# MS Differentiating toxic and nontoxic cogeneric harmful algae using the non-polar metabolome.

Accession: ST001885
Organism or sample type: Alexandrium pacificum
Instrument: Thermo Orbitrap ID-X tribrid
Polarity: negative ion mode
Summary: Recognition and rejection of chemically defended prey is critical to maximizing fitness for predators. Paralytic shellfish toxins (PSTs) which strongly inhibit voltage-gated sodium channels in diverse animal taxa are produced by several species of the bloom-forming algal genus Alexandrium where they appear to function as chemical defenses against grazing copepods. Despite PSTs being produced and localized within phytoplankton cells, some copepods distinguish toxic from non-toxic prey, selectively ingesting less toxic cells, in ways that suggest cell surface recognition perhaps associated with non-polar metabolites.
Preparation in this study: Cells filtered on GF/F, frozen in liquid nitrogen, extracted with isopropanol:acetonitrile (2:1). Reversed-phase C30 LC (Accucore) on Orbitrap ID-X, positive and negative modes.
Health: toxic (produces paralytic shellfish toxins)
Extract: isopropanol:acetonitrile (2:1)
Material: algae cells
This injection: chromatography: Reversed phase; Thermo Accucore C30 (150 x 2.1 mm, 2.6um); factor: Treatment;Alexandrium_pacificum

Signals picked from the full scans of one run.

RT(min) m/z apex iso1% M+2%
6.48 173.435 1.6e5 - -
6.48 467.448 1.5e5 - -
6.48 1027.740 1.1e5 - -
6.49 751.515 4.4e5 - -
6.49 869.688 3.5e5 65 -
6.49 1288.036 2.6e5 70 31
6.49 945.704 1.9e5 71 -
6.49 745.708 1.9e5 - -
6.49 895.704 1.8e5 - -
6.49 746.712 1.5e5 - -
6.49 1003.713 1.4e5 73 -
6.49 750.519 1.3e5 - -
6.49 213.015 1.2e5 - -
6.49 749.703 1.2e5 - -
6.50 765.568 6.0e5 50 15
6.50 743.677 3.2e5 52 -
6.50 1062.065 2.9e5 65 -
6.50 755.539 2.4e5 58 -
6.50 543.504 2.4e5 56 30
6.50 825.641 2.2e5 71 -
6.50 1077.756 2.2e5 85 39
6.50 745.599 1.8e5 51 -
6.50 174.956 1.6e5 - -
6.50 1003.503 1.4e5 52 -
6.50 1148.055 1.3e5 - -
6.50 1101.728 1.1e5 62 -
6.50 1262.037 3.5e5 83 48
6.50 919.688 2.6e5 77 -
6.50 851.677 1.6e5 - -
6.50 949.678 1.5e5 75 -
6.50 973.679 1.4e5 - -
6.51 809.575 4.7e5 54 14
6.51 705.677 4.3e5 47 -
6.51 248.961 4.0e5 - -
6.51 779.616 2.8e5 54 -
6.51 877.608 2.8e5 69 -
6.51 789.615 1.8e5 46 -
6.51 723.578 1.5e5 - -
6.51 715.573 1.2e5 - -
6.51 667.509 1.1e5 - -
6.52 801.662 6.7e5 55 19
6.52 799.646 3.6e5 55 -
6.52 709.543 3.4e5 50 -
6.52 921.704 2.6e5 80 -
6.52 911.698 2.4e5 61 -
6.52 752.518 2.0e5 - -
6.52 1084.729 1.8e5 63 -
6.52 896.707 1.2e5 - -
6.52 955.544 1.2e5 86 -
6.53 623.573 6.2e5 51 11
6.53 907.602 2.3e5 86 31
6.53 791.583 1.7e5 - -
6.53 969.704 1.5e5 65 -
6.53 835.591 1.4e5 - -
6.53 481.463 1.2e5 - -
6.54 299.099 5.8e5 9 -
6.54 961.638 4.4e5 63 -
6.54 885.683 3.9e5 63 22
6.54 1099.714 2.2e5 76 -
6.54 733.543 1.9e5 55 -
6.54 549.527 1.8e5 - -
6.54 947.720 1.8e5 61 -
6.55 1395.349 4.9e5 131 -
6.55 345.104 2.9e5 - -
6.55 719.532 2.6e5 43 -
6.55 1006.744 1.6e5 - -
6.55 1005.741 1.4e5 - -
6.55 1349.819 1.4e5 87 -
6.55 499.020 1.1e5 - -
6.55 174.828 1.1e5 - -
6.56 1469.928 4.5e5 98 49
6.56 876.380 3.4e5 35 -
6.56 757.693 1.5e5 59 -
6.56 763.719 1.2e5 66 -
6.56 565.556 1.1e5 - -
6.57 1358.748 4.8e5 76 38
6.57 1423.871 1.6e5 108 -
6.57 605.551 1.4e5 42 -
6.57 751.610 1.2e5 - -
6.58 961.715 2.2e5 54 -
6.58 667.879 2.1e5 80 -
6.58 733.708 1.5e5 - -
6.58 847.631 1.2e5 63 -
6.59 710.594 2.3e5 - -
6.59 1243.733 1.4e5 90 -
6.61 997.699 1.7e5 80 -
6.62 1123.747 2.3e5 86 -
6.62 1071.715 2.1e5 59 -
6.62 1324.766 1.3e5 80 -
6.62 930.705 4.3e5 72 27
6.62 737.594 4.0e5 40 -
6.62 763.609 3.2e5 55 -
6.62 1061.450 2.7e5 96 92
6.62 1011.571 1.8e5 64 -
6.62 159.975 1.6e5 - -
6.62 1025.697 1.3e5 59 -
6.63 170.833 5.5e5 - -
6.63 168.836 3.8e5 - -
6.63 172.830 3.0e5 - -
6.63 923.720 2.1e5 43 -
6.63 1043.789 2.0e5 86 -
6.63 999.694 1.6e5 68 -
6.63 859.667 1.6e5 60 -
6.63 387.026 1.2e5 - -
6.63 174.829 1.2e5 - -
6.64 851.677 4.9e5 60 -
6.64 1372.763 4.8e5 82 25
6.64 674.886 3.0e5 93 -
6.64 898.691 2.1e5 55 -
6.64 1437.887 1.9e5 91 -
6.64 231.932 1.7e5 - -
6.64 1169.920 1.6e5 - -
6.64 172.832 1.3e5 - -
6.64 1155.737 1.2e5 85 -
6.65 777.662 2.5e5 62 -
6.65 695.547 2.5e5 43 -
6.65 1033.724 2.3e5 58 -
6.65 1269.826 1.6e5 - -
6.66 1125.762 6.1e5 62 38
6.66 704.583 4.9e5 42 -
6.66 1073.731 3.1e5 93 -
6.66 805.632 2.4e5 60 26
6.66 1005.597 1.8e5 81 -
6.66 1031.789 1.5e5 62 -
6.66 1011.607 1.3e5 - -
6.67 803.750 1.3e5 - -
6.68 1078.711 3.1e5 69 -
6.68 924.707 1.7e5 63 -
6.68 998.723 1.1e5 - -
6.69 877.693 2.0e5 - -
6.69 1039.702 1.5e5 75 39
6.69 195.811 1.2e5 - -
6.69 1052.742 1.2e5 89 -
6.70 1469.368 4.0e5 134 107
6.70 197.808 1.8e5 - -
6.70 1039.746 1.6e5 65 -
6.70 1335.878 1.2e5 - -
6.71 1357.876 2.7e5 86 -
6.72 973.735 2.1e5 70 -
6.72 971.720 1.9e5 67 -
6.72 1182.827 1.1e5 75 -
6.73 946.692 3.3e5 57 16
6.73 724.610 1.9e5 61 -
6.73 999.751 1.4e5 68 -
6.73 1988.439 1.3e5 - -
6.74 1270.824 5.7e5 69 24
6.74 705.576 4.3e5 39 -
6.74 1021.736 4.0e5 69 24
6.74 1868.444 3.2e5 138 106
6.74 878.696 1.2e5 - -
6.74 627.560 1.1e5 - -
6.74 173.436 1.1e5 - -
6.74 519.027 1.3e5 - -
6.74 751.566 1.2e5 - -
6.74 1092.696 1.1e5 69 -
6.75 1045.532 6.8e5 79 36
6.75 1103.745 5.1e5 58 27
6.75 856.689 3.2e5 51 -
6.75 1003.713 2.9e5 64 22
6.75 903.636 1.7e5 47 -
6.75 1119.779 1.5e5 70 -
6.76 1001.697 4.5e5 52 -
6.76 720.371 3.9e5 36 -
6.76 901.549 2.5e5 45 -
6.76 1245.825 1.6e5 87 -
6.76 527.448 1.5e5 - -
6.76 1005.681 1.1e5 66 -
6.77 1409.894 5.1e5 91 40
6.77 1071.820 2.2e5 63 29
6.77 950.723 1.5e5 60 -
6.78 887.699 5.7e5 60 26
6.78 861.683 4.7e5 59 -
6.78 785.575 1.3e5 47 -
6.78 1055.697 1.1e5 69 -
6.79 1543.385 2.7e5 127 -
6.79 1157.752 1.2e5 - -
6.80 829.691 3.7e5 - -
6.80 1309.863 2.6e5 83 39
6.80 1281.832 2.6e5 86 45
6.80 905.640 2.0e5 61 -
6.80 1033.723 2.0e5 61 -
6.80 1059.820 1.5e5 62 -
6.80 938.723 1.1e5 95 -
6.81 944.741 1.4e5 78 -
6.82 955.740 3.5e5 67 -
6.83 1151.778 5.5e5 86 37
6.83 1193.750 3.5e5 85 40
6.83 977.709 2.2e5 - -
6.83 921.704 2.2e5 - -
6.83 1000.738 1.6e5 - -
6.83 1133.752 1.5e5 68 -
6.83 689.682 1.4e5 - -
6.83 509.495 1.3e5 - -
6.83 1093.719 1.3e5 73 -
6.83 965.730 1.2e5 52 -
6.83 577.556 1.2e5 54 -
6.83 991.746 1.1e5 57 -
6.84 158.975 2.5e5 - -
6.84 1056.773 2.3e5 69 -
6.84 947.720 1.8e5 - -
